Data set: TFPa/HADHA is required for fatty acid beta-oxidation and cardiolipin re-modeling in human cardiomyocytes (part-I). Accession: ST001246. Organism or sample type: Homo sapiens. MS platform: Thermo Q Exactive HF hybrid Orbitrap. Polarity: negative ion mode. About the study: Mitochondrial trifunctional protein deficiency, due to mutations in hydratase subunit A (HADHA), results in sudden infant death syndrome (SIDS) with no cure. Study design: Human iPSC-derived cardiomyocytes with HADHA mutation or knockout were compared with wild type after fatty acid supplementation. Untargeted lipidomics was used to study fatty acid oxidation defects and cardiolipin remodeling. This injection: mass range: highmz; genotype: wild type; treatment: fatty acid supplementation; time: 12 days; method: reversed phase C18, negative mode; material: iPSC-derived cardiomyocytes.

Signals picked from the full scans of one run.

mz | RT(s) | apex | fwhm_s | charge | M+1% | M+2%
1427.817 | 373 | 7.4e4 | 3 | 1 | 73 | 75
1331.818 | 373 | 4.9e4 | 3 | 1 | 88 | -
1499.862 | 373 | 3.5e4 | 2 | 1 | 86 | 23
1473.847 | 373 | 3.4e4 | 3 | 1 | 80 | -
1543.222 | 373 | 3.0e4 | 2 | 1 | 89 | 45
1622.113 | 373 | 2.4e4 | 3 | 1 | 103 | -
1519.849 | 373 | 1.5e4 | 2 | - | - | -
1621.124 | 373 | 1.4e4 | 4 | - | - | -
1565.129 | 373 | 1.4e4 | 5 | - | - | -
1367.796 | 373 | 4.5e4 | 3 | - | - | -
1459.826 | 373 | 3.1e4 | 3 | 1 | 64 | 40
1467.835 | 373 | 2.0e4 | 3 | 1 | 74 | -
1407.803 | 373 | 1.8e4 | 3 | - | - | -
1434.827 | 373 | 1.7e4 | 5 | - | - | -
1575.250 | 373 | 2.6e4 | 2 | 1 | 86 | 80
1413.810 | 373 | 2.5e4 | 3 | 1 | 89 | -
1360.846 | 373 | 1.8e4 | 1 | - | - | -
1573.143 | 373 | 2.3e4 | 3 | - | - | -
1632.103 | 373 | 2.1e4 | 4 | - | - | -
1458.813 | 373 | 1.6e4 | 3 | - | - | -
1445.809 | 373 | 1.4e4 | 2 | - | - | -
1368.799 | 374 | 3.4e4 | 4 | - | - | -
1333.824 | 374 | 1.9e4 | 3 | - | - | -
1476.818 | 374 | 1.6e4 | 2 | - | - | -
1380.833 | 374 | 1.5e4 | 2 | - | - | -
1475.848 | 374 | 1.4e4 | 3 | - | - | -
1416.803 | 374 | 1.3e4 | 3 | - | - | -
1211.752 | 374 | 1.5e4 | 6 | - | - | -
1583.253 | 375 | 1.3e4 | 2 | - | - | -
1361.870 | 375 | 1.7e4 | 5 | - | - | -
1609.266 | 378 | 3.4e4 | 2 | 1 | 100 | 52
1586.244 | 378 | 1.8e4 | 2 | 1 | 108 | 59
1524.141 | 378 | 5.2e4 | 4 | 1 | 87 | 51
1546.120 | 378 | 3.9e4 | 4 | 1 | 95 | 61
1574.147 | 378 | 6.1e4 | 3 | 1 | 80 | -
1596.125 | 378 | 4.3e4 | 3 | 1 | 99 | -
1536.159 | 378 | 2.5e4 | 3 | - | - | -
1590.104 | 378 | 2.2e4 | 4 | - | - | -
1723.079 | 378 | 1.6e4 | 4 | - | - | -
1682.087 | 378 | 1.5e4 | 3 | - | - | -
1747.131 | 378 | 1.5e4 | 4 | - | - | -
1539.162 | 379 | 1.3e4 | 4 | - | - | -
1662.144 | 379 | 8.9e4 | 3 | 1 | 97 | 89
1535.157 | 379 | 5.7e4 | 4 | - | - | -
1572.134 | 379 | 5.6e4 | 4 | 1 | 88 | -
1576.163 | 379 | 4.5e4 | 3 | 1 | 75 | 29
1620.131 | 379 | 4.1e4 | 4 | 1 | 95 | 64
1557.138 | 379 | 4.1e4 | 4 | - | - | -
1287.862 | 379 | 3.2e4 | 3 | 1 | 81 | 37
1425.115 | 379 | 2.9e4 | 3 | 1 | 107 | 64
1613.082 | 379 | 2.8e4 | 5 | - | - | -
1678.097 | 379 | 2.5e4 | 4 | - | - | -
1703.139 | 379 | 2.5e4 | 4 | - | - | -
1738.134 | 379 | 2.4e4 | 4 | 1 | 103 | 70
1724.088 | 379 | 2.3e4 | 4 | 1 | 81 | -
1347.896 | 379 | 2.0e4 | 3 | - | - | -
1632.084 | 379 | 1.9e4 | 3 | 1 | 74 | 68
1681.088 | 379 | 1.8e4 | 4 | - | - | -
1744.150 | 379 | 1.8e4 | 4 | 1 | 127 | -
1632.200 | 379 | 1.8e4 | 3 | 1 | 106 | 79
1721.104 | 379 | 1.8e4 | 4 | - | - | -
1705.121 | 379 | 1.6e4 | 4 | - | - | -
1531.125 | 379 | 1.5e4 | 4 | - | - | -
1700.071 | 379 | 1.4e4 | 4 | - | - | -
1706.161 | 379 | 1.4e4 | 3 | 1 | 80 | 68
1630.101 | 379 | 1.4e4 | 4 | - | - | -
1656.128 | 379 | 3.9e4 | 3 | 1 | 111 | 69
1599.152 | 379 | 2.8e4 | 3 | 1 | 59 | -
1648.128 | 379 | 2.8e4 | 3 | 1 | 111 | 53
1615.103 | 379 | 2.2e4 | 4 | - | - | -
1731.133 | 379 | 1.9e4 | 4 | - | - | -
1569.125 | 379 | 1.8e4 | 4 | - | - | -
1679.103 | 379 | 2.4e4 | 4 | - | - | -
1645.134 | 379 | 2.4e4 | 3 | - | - | -
1699.062 | 379 | 1.4e4 | 4 | - | - | -
1660.102 | 379 | 1.3e4 | 3 | 1 | 70 | -
1568.116 | 380 | 2.0e4 | 4 | - | - | -
1704.136 | 380 | 2.0e4 | 3 | - | - | -
1348.895 | 380 | 1.7e4 | 3 | - | - | -
1766.298 | 380 | 1.5e4 | 3 | 1 | 106 | 68
1584.155 | 380 | 6.1e4 | 4 | 1 | 49 | -
1644.135 | 380 | 4.8e4 | 4 | - | - | -
1667.127 | 380 | 4.5e4 | 4 | 1 | 54 | -
1614.095 | 380 | 3.0e4 | 4 | - | - | -
1612.077 | 380 | 3.0e4 | 4 | - | - | -
1702.132 | 380 | 2.5e4 | 3 | - | - | -
1608.179 | 380 | 2.4e4 | 4 | - | - | -
1680.100 | 380 | 2.2e4 | 4 | - | - | -
1720.103 | 380 | 1.9e4 | 3 | - | - | -
1591.111 | 380 | 1.8e4 | 4 | - | - | -
1730.128 | 380 | 1.7e4 | 3 | - | - | -
1538.154 | 380 | 1.7e4 | 4 | - | - | -
1616.109 | 380 | 1.6e4 | 4 | 1 | 98 | -
1722.104 | 380 | 1.6e4 | 4 | - | - | -
1570.124 | 380 | 1.5e4 | 4 | - | - | -
1631.103 | 380 | 1.5e4 | 4 | - | - | -
1646.146 | 380 | 1.5e4 | 4 | - | - | -
1698.062 | 380 | 1.4e4 | 3 | - | - | -
1506.128 | 380 | 1.4e4 | 4 | 1 | 109 | 81
1636.119 | 380 | 2.0e4 | 4 | 1 | 90 | -
1746.150 | 380 | 1.7e4 | 4 | - | - | -
1526.193 | 380 | 8.6e4 | 3 | 1 | 98 | 46
1610.177 | 380 | 1.4e4 | 5 | - | - | -
1500.176 | 381 | 1.5e4 | 3 | - | - | -
1912.355 | 381 | 5.9e4 | 3 | 1 | 105 | 70
1609.184 | 381 | 2.2e4 | 3 | - | - | -
1586.154 | 381 | 1.4e4 | 3 | 1 | 45 | 24
1611.173 | 381 | 1.5e4 | 4 | - | - | -
1995.362 | 381 | 1.4e4 | 3 | 1 | 64 | -
1292.868 | 382 | 5.4e4 | 5 | - | - | -
1886.340 | 382 | 2.3e4 | 2 | 1 | 109 | 77
1618.227 | 382 | 1.7e4 | 3 | 1 | 97 | 44
1501.180 | 382 | 1.4e4 | 3 | - | - | -
1215.783 | 382 | 4.8e4 | 5 | 1 | 45 | -
1291.863 | 382 | 7.5e4 | 4 | - | - | -
1274.800 | 382 | 8.2e4 | 4 | 1 | 79 | 25
1260.784 | 382 | 5.9e4 | 4 | 1 | 74 | 30
1250.752 | 382 | 2.7e4 | 3 | - | - | -
1293.871 | 382 | 2.7e4 | 4 | 1 | 32 | 7
1342.789 | 382 | 1.7e4 | 4 | 1 | 78 | -
1282.766 | 382 | 1.7e4 | 3 | 1 | 69 | 38
1214.779 | 382 | 5.3e4 | 4 | - | - | -
1277.772 | 383 | 1.4e4 | 3 | - | - | -
1296.783 | 383 | 2.1e4 | 4 | 1 | 101 | 31
1249.787 | 383 | 3.1e4 | 4 | - | - | -
1234.768 | 383 | 2.8e4 | 4 | 1 | 70 | 46
1251.757 | 383 | 2.5e4 | 4 | 1 | 92 | -
1356.806 | 383 | 1.5e4 | 3 | - | - | -
1248.784 | 384 | 4.4e4 | 4 | - | - | -
1224.739 | 384 | 1.6e4 | 4 | 1 | 70 | -
1270.767 | 384 | 1.5e4 | 3 | - | - | -
1338.873 | 385 | 2.1e4 | 4 | 1 | 40 | -
1373.850 | 385 | 1.5e4 | 6 | - | - | -
1836.325 | 385 | 1.7e4 | 3 | 1 | 107 | -
1428.078 | 385 | 2.4e4 | 3 | 1 | 79 | -
1397.892 | 385 | 1.4e4 | 4 | - | - | -
1406.098 | 385 | 2.4e4 | 3 | 1 | 91 | 44
1513.057 | 386 | 1.8e4 | 4 | 1 | 81 | 53
1311.853 | 387 | 2.0e4 | 4 | 1 | 80 | 38
1510.158 | 387 | 8.0e4 | 4 | 1 | 94 | 44
1532.141 | 387 | 7.2e4 | 4 | 1 | 89 | -
1512.053 | 387 | 2.0e4 | 3 | - | - | -
1617.128 | 387 | 1.7e4 | 3 | 1 | 88 | 53
1502.197 | 387 | 1.5e4 | 4 | 1 | 87 | 45
1371.882 | 387 | 1.3e4 | 4 | 1 | 65 | -
1624.052 | 388 | 1.4e4 | 3 | 1 | 77 | -
1602.092 | 388 | 1.4e4 | 3 | - | - | -
1521.106 | 388 | 2.0e4 | 4 | - | - | -
1462.141 | 388 | 1.9e4 | 4 | - | - | -
1593.116 | 388 | 1.6e4 | 5 | - | - | -
1590.103 | 388 | 2.5e4 | 5 | 1 | 88 | -
1538.069 | 388 | 6.4e4 | 3 | 1 | 97 | 91
1543.102 | 388 | 3.2e4 | 3 | 1 | 77 | 39
1522.114 | 388 | 1.7e4 | 6 | 1 | 65 | -
1588.101 | 388 | 1.6e4 | 3 | - | - | -
1562.109 | 389 | 4.4e4 | 3 | 1 | 96 | 103
1518.109 | 389 | 1.7e4 | 5 | 1 | 86 | -
1646.103 | 389 | 1.5e4 | 3 | 1 | 100 | 69
1616.139 | 389 | 1.6e4 | 2 | - | - | -
1534.154 | 389 | 4.1e4 | 5 | - | - | -
1630.132 | 389 | 2.2e4 | 2 | 1 | 103 | -
1508.141 | 389 | 7.2e4 | 3 | 1 | 76 | -
1484.141 | 389 | 6.0e4 | 4 | 1 | 85 | 45
1506.125 | 389 | 4.6e4 | 4 | 1 | 86 | -
1530.125 | 389 | 3.8e4 | 3 | 1 | 105 | -
1701.290 | 389 | 3.6e4 | 3 | - | - | -
1606.091 | 389 | 3.3e4 | 3 | 1 | 92 | 76
1556.135 | 389 | 2.3e4 | 3 | 1 | 105 | -
1589.109 | 389 | 1.4e4 | 3 | - | - | -
1349.869 | 390 | 1.7e4 | 4 | - | - | -
1615.108 | 390 | 1.6e4 | 3 | - | - | -
1529.163 | 390 | 3.5e4 | 3 | - | - | -
1435.132 | 390 | 1.8e4 | 3 | 1 | 44 | 12
1594.180 | 390 | 4.5e4 | 2 | 1 | 101 | 58
1700.286 | 390 | 3.4e4 | 3 | - | - | -
1552.166 | 390 | 3.3e4 | 3 | 1 | 82 | 45
1616.166 | 390 | 3.2e4 | 2 | 1 | 93 | 66
1574.154 | 390 | 2.3e4 | 3 | 1 | 98 | -
1702.295 | 390 | 2.1e4 | 3 | - | - | -
1598.150 | 390 | 1.7e4 | 3 | - | - | -
1558.145 | 390 | 1.4e4 | 3 | - | - | -
1386.848 | 390 | 1.4e4 | 3 | 1 | 85 | 47
1359.828 | 390 | 3.5e4 | 2 | 1 | 76 | 67
1535.161 | 390 | 3.3e4 | 4 | 1 | 55 | -
1603.209 | 390 | 2.1e4 | 4 | - | - | -
1768.316 | 390 | 1.4e4 | 2 | - | - | -
1350.873 | 390 | 1.5e4 | 4 | - | - | -
1383.874 | 391 | 5.0e4 | 4 | 1 | 79 | 32
1626.225 | 391 | 4.5e4 | 2 | 1 | 75 | 39
1599.188 | 391 | 3.6e4 | 2 | 1 | 113 | -
1556.246 | 391 | 3.6e4 | 4 | 1 | 106 | 59
1667.224 | 391 | 3.0e4 | 2 | 1 | 92 | 86
1375.098 | 391 | 2.5e4 | 3 | 1 | 80 | -
1369.857 | 391 | 2.1e4 | 4 | 1 | 78 | -
1705.248 | 391 | 1.7e4 | 2 | 1 | 100 | 82
1673.253 | 391 | 1.6e4 | 2 | 1 | 158 | -
1691.263 | 391 | 6.5e4 | 2 | 1 | 94 | 60
1678.250 | 391 | 2.3e4 | 2 | 1 | 59 | 31
1563.227 | 391 | 2.1e4 | 4 | 1 | 94 | -
1631.246 | 391 | 1.5e4 | 3 | 1 | 93 | -
